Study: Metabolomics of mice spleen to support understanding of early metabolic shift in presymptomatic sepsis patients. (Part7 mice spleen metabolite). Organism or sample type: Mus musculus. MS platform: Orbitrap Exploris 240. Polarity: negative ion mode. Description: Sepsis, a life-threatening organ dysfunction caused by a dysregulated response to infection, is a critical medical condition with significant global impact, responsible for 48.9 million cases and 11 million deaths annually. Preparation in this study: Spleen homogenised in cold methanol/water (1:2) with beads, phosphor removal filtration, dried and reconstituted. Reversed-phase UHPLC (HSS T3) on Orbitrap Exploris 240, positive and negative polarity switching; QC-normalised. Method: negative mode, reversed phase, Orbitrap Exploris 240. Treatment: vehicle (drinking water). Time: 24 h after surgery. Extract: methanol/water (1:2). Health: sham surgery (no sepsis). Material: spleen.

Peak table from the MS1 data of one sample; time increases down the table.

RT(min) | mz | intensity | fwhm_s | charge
6.44 | 483.207 | 5.5e4 | 2 | -
6.44 | 563.334 | 5.1e4 | 3 | -
6.45 | 788.935 | 4.0e5 | 3 | 2
6.45 | 438.073 | 3.6e5 | 3 | 1
6.45 | 428.045 | 2.1e5 | 3 | -
6.45 | 715.824 | 1.8e5 | 3 | 2
6.45 | 383.047 | 1.6e5 | 3 | -
6.45 | 393.076 | 1.5e5 | 3 | -
6.45 | 361.138 | 1.5e5 | 3 | -
6.45 | 300.136 | 1.0e5 | 3 | -
6.45 | 418.016 | 9.4e4 | 3 | -
6.45 | 430.041 | 6.0e4 | 3 | -
6.46 | 330.204 | 3.5e5 | 3 | -
6.46 | 332.126 | 3.0e5 | 3 | -
6.46 | 232.119 | 1.3e5 | 3 | -
6.46 | 761.385 | 1.2e5 | 3 | 1
6.46 | 584.256 | 9.7e4 | 3 | -
6.46 | 961.482 | 6.0e4 | 3 | -
6.46 | 666.308 | 5.4e4 | 3 | -
6.47 | 314.209 | 3.6e5 | 3 | -
6.47 | 213.964 | 1.7e5 | 4 | -
6.47 | 428.202 | 1.5e5 | 3 | -
6.47 | 427.220 | 9.8e4 | 3 | -
6.47 | 419.241 | 7.8e4 | 3 | -
6.47 | 897.518 | 6.0e4 | 3 | -
6.48 | 388.094 | 4.0e5 | 3 | -
6.48 | 378.065 | 2.5e5 | 3 | -
6.48 | 436.134 | 1.6e5 | 3 | -
6.48 | 322.141 | 1.3e5 | 3 | -
6.48 | 848.417 | 1.1e5 | 3 | 2
6.48 | 358.118 | 9.8e4 | 3 | -
6.48 | 571.804 | 9.3e4 | 3 | -
6.49 | 890.978 | 1.6e5 | 3 | 2
6.49 | 368.142 | 1.4e5 | 3 | -
6.49 | 395.161 | 1.2e5 | 3 | -
6.49 | 505.307 | 1.1e5 | 3 | -
6.49 | 348.158 | 7.4e4 | 4 | -
6.49 | 400.152 | 6.9e4 | 3 | -
6.50 | 375.121 | 3.3e5 | 3 | -
6.50 | 396.022 | 3.1e5 | 3 | -
6.50 | 419.197 | 2.3e5 | 3 | -
6.50 | 371.267 | 1.7e5 | 3 | -
6.50 | 594.301 | 1.6e5 | 2 | -
6.50 | 456.295 | 1.5e5 | 3 | -
6.50 | 398.019 | 1.1e5 | 3 | -
6.50 | 427.257 | 9.5e4 | 2 | -
6.50 | 385.993 | 8.9e4 | 3 | -
6.50 | 687.332 | 8.5e4 | 3 | -
6.50 | 361.053 | 8.0e4 | 2 | -
6.50 | 329.115 | 5.6e4 | 3 | -
6.50 | 533.191 | 5.3e4 | 3 | -
6.51 | 499.239 | 4.0e5 | 3 | 1
6.51 | 318.110 | 2.9e5 | 3 | -
6.51 | 421.223 | 2.3e5 | 3 | -
6.51 | 596.313 | 1.6e5 | 2 | -
6.51 | 448.242 | 1.2e5 | 3 | 1
6.51 | 271.166 | 1.0e5 | 4 | -
6.51 | 550.252 | 9.2e4 | 10 | 1
6.51 | 790.886 | 7.8e4 | 3 | 2
6.51 | 431.251 | 7.6e4 | 2 | -
6.51 | 423.219 | 7.1e4 | 3 | -
6.51 | 300.099 | 6.5e4 | 3 | -
6.53 | 363.065 | 3.5e5 | 3 | -
6.53 | 385.246 | 3.5e5 | 3 | 1
6.53 | 649.394 | 2.9e5 | 3 | -
6.53 | 388.005 | 2.6e5 | 3 | -
6.53 | 331.128 | 2.5e5 | 3 | -
6.53 | 307.130 | 2.4e5 | 3 | -
6.53 | 353.036 | 2.2e5 | 3 | -
6.53 | 399.273 | 1.9e5 | 3 | -
6.53 | 389.013 | 1.6e5 | 3 | -
6.53 | 651.302 | 1.4e5 | 3 | 2
6.53 | 404.068 | 1.4e5 | 3 | -
6.53 | 399.115 | 1.4e5 | 3 | -
6.53 | 390.002 | 1.2e5 | 3 | -
6.53 | 365.065 | 1.2e5 | 3 | -
6.53 | 406.067 | 1.0e5 | 3 | -
6.53 | 431.053 | 9.4e4 | 3 | -
6.53 | 362.057 | 9.2e4 | 3 | -
6.53 | 379.109 | 8.9e4 | 3 | -
6.53 | 485.310 | 8.8e4 | 3 | -
6.53 | 391.010 | 8.8e4 | 3 | -
6.53 | 348.118 | 7.7e4 | 3 | -
6.53 | 397.246 | 6.6e4 | 4 | -
6.53 | 392.219 | 6.5e4 | 3 | -
6.53 | 722.832 | 6.2e4 | 3 | -
6.53 | 257.049 | 6.0e4 | 3 | -
6.53 | 476.050 | 5.1e4 | 3 | -
6.53 | 412.019 | 5.1e4 | 3 | -
6.54 | 916.460 | 3.0e5 | 3 | 3
6.54 | 300.193 | 2.6e5 | 3 | -
6.54 | 440.035 | 1.4e5 | 3 | -
6.54 | 878.118 | 1.3e5 | 3 | 3
6.54 | 443.251 | 1.3e5 | 3 | -
6.54 | 357.145 | 9.8e4 | 3 | -
6.54 | 430.006 | 9.2e4 | 3 | -
6.54 | 358.198 | 6.2e4 | 3 | -
6.54 | 695.304 | 5.4e4 | 3 | -
6.55 | 760.426 | 1.3e5 | 3 | 1
6.55 | 483.237 | 6.3e4 | 3 | -
6.56 | 343.199 | 2.3e5 | 5 | 1
6.56 | 867.923 | 8.7e4 | 3 | 2
6.56 | 501.218 | 7.7e4 | 3 | -
6.56 | 423.202 | 6.7e4 | 3 | -
6.56 | 457.192 | 6.1e4 | 3 | -
6.56 | 554.295 | 5.6e4 | 3 | -
6.57 | 416.144 | 1.2e5 | 3 | -
6.57 | 573.764 | 1.0e5 | 3 | -
6.57 | 437.045 | 9.4e4 | 3 | -
6.58 | 472.058 | 2.2e5 | 3 | -
6.58 | 316.188 | 1.9e5 | 5 | -
6.58 | 538.245 | 1.9e5 | 3 | -
6.58 | 654.335 | 1.7e5 | 3 | 2
6.58 | 403.200 | 1.5e5 | 4 | 1
6.58 | 833.957 | 1.5e5 | 3 | 2
6.58 | 462.029 | 1.3e5 | 3 | -
6.58 | 441.129 | 1.3e5 | 2 | -
6.58 | 395.122 | 1.3e5 | 3 | -
6.58 | 334.177 | 9.1e4 | 4 | -
6.58 | 417.031 | 7.7e4 | 3 | -
6.58 | 258.146 | 7.6e4 | 2 | -
6.58 | 430.181 | 7.2e4 | 4 | -
6.59 | 129.936 | 2.6e5 | 21 | -
6.59 | 368.036 | 2.5e5 | 3 | -
6.59 | 375.171 | 2.2e5 | 3 | -
6.59 | 370.033 | 1.7e5 | 3 | 1
6.59 | 427.060 | 1.2e5 | 3 | -
6.59 | 574.382 | 9.4e4 | 3 | -
6.59 | 414.186 | 7.4e4 | 3 | -
6.60 | 286.177 | 4.3e5 | 3 | 1
6.60 | 586.267 | 3.1e5 | 3 | -
6.60 | 413.204 | 3.0e5 | 3 | 1
6.60 | 357.164 | 2.3e5 | 3 | -
6.60 | 343.096 | 2.2e5 | 3 | -
6.60 | 576.239 | 2.1e5 | 3 | -
6.60 | 645.811 | 1.8e5 | 3 | 2
6.60 | 311.159 | 1.6e5 | 3 | -
6.60 | 456.295 | 1.5e5 | 3 | -
6.60 | 333.068 | 1.4e5 | 3 | -
6.60 | 369.043 | 1.1e5 | 3 | -
6.60 | 342.088 | 1.1e5 | 3 | -
6.60 | 379.146 | 1.0e5 | 3 | -
6.60 | 386.098 | 9.6e4 | 3 | -
6.60 | 345.096 | 8.5e4 | 3 | -
6.60 | 384.100 | 7.3e4 | 3 | -
6.60 | 401.071 | 7.0e4 | 3 | -
6.60 | 489.027 | 5.9e4 | 3 | -
6.60 | 376.070 | 5.8e4 | 3 | -
6.60 | 359.141 | 5.7e4 | 3 | -
6.60 | 456.081 | 5.7e4 | 3 | -
6.61 | 479.190 | 4.0e5 | 3 | 1
6.61 | 462.200 | 2.6e5 | 3 | -
6.61 | 475.177 | 2.3e5 | 3 | -
6.61 | 366.146 | 2.0e5 | 3 | -
6.61 | 452.171 | 2.0e5 | 3 | 1
6.61 | 416.194 | 1.7e5 | 3 | -
6.61 | 272.162 | 1.0e5 | 3 | -
6.61 | 485.259 | 6.2e4 | 3 | -
6.61 | 400.170 | 5.7e4 | 3 | -
6.61 | 570.326 | 5.3e4 | 3 | -
6.62 | 517.195 | 1.1e5 | 3 | -
6.62 | 441.191 | 9.0e4 | 3 | -
6.62 | 467.261 | 8.0e4 | 3 | -
6.62 | 439.179 | 7.2e4 | 3 | -
6.62 | 314.209 | 6.4e4 | 3 | -
6.64 | 555.315 | 1.6e5 | 4 | 1
6.64 | 519.208 | 1.5e5 | 3 | -
6.65 | 259.130 | 3.2e5 | 5 | 1
6.65 | 390.204 | 1.7e5 | 5 | 1
6.65 | 373.123 | 1.3e5 | 3 | -
6.65 | 146.961 | 8.8e4 | 146 | -
6.65 | 229.119 | 5.7e4 | 3 | -
6.66 | 326.209 | 3.5e5 | 3 | 1
6.66 | 428.288 | 3.3e5 | 3 | -
6.66 | 316.188 | 2.3e5 | 3 | -
6.66 | 292.130 | 2.2e5 | 3 | -
6.66 | 334.123 | 1.8e5 | 3 | 1
6.66 | 279.084 | 1.7e5 | 3 | -
6.66 | 159.066 | 1.4e5 | 3 | -
6.66 | 494.223 | 1.3e5 | 3 | -
6.66 | 360.196 | 1.2e5 | 3 | -
6.66 | 380.230 | 1.2e5 | 5 | -
6.66 | 440.202 | 1.1e5 | 3 | -
6.66 | 904.959 | 7.8e4 | 3 | 2
6.66 | 260.104 | 7.4e4 | 2 | -
6.66 | 243.135 | 5.8e4 | 3 | -
6.67 | 89.024 | 3.3e5 | 8 | -
6.67 | 373.188 | 2.9e5 | 3 | 1
6.67 | 241.119 | 2.3e5 | 3 | -
6.67 | 396.212 | 1.3e5 | 3 | -
6.67 | 428.149 | 1.3e5 | 3 | -
6.67 | 598.271 | 1.2e5 | 3 | -
6.67 | 454.097 | 1.0e5 | 3 | -
6.67 | 464.199 | 9.5e4 | 3 | -
6.67 | 387.207 | 9.5e4 | 3 | -
6.67 | 427.141 | 8.8e4 | 3 | -
6.67 | 484.278 | 7.5e4 | 3 | -
6.67 | 547.274 | 7.3e4 | 3 | -
6.67 | 418.120 | 7.0e4 | 3 | -
6.67 | 590.357 | 6.9e4 | 3 | -
